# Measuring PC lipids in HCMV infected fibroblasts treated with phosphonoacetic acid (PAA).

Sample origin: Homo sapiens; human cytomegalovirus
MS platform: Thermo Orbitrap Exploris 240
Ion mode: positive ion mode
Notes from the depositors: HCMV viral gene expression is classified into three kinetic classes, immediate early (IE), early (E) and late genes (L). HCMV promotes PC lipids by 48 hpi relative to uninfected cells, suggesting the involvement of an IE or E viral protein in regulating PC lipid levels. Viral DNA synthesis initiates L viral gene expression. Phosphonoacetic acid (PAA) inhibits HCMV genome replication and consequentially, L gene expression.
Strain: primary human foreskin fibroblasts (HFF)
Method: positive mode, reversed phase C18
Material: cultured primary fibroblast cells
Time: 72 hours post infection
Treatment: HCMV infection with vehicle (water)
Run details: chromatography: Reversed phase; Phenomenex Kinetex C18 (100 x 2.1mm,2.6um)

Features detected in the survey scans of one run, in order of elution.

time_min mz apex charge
15.28 705.4209 7.7e4 -
15.28 217.1070 7.7e4 -
15.28 691.4049 7.0e4 -
15.29 453.4778 8.6e4 -
15.29 210.1852 7.7e4 -
15.29 251.1641 7.4e4 -
15.31 379.9163 1.1e5 -
15.31 468.0050 9.8e4 -
15.31 544.1376 8.3e4 -
15.31 610.6244 7.8e4 -
15.31 707.4909 7.6e4 -
15.31 306.2904 7.1e4 -
15.33 530.4201 1.2e5 -
15.33 564.4257 8.6e4 -
15.33 712.4865 7.6e4 -
15.34 582.8622 7.3e4 -
15.34 561.1588 6.9e4 -
15.37 540.4468 8.2e4 -
15.37 422.3264 8.1e4 -
15.37 468.3890 7.3e4 -
15.39 558.4513 9.1e4 -
15.41 574.4463 7.8e4 -
15.41 208.2061 7.7e4 -
15.41 685.4353 7.4e4 -
15.41 800.5946 6.8e4 -
15.47 549.2407 1.7e5 -
15.47 738.5491 9.8e4 -
15.49 724.5338 8.5e4 -
15.49 687.2011 8.2e4 -
15.49 220.1777 6.2e4 -
15.49 610.6246 6.2e4 -
15.50 488.8724 9.3e4 -
15.50 556.2547 7.0e4 -
15.52 490.3888 1.4e5 -
15.52 1399.3126 1.4e5 1
15.52 236.1726 8.7e4 -
15.54 719.4362 9.4e4 -
15.55 213.2042 8.5e4 -
15.57 556.4417 8.0e4 -
15.57 485.4675 7.3e4 -
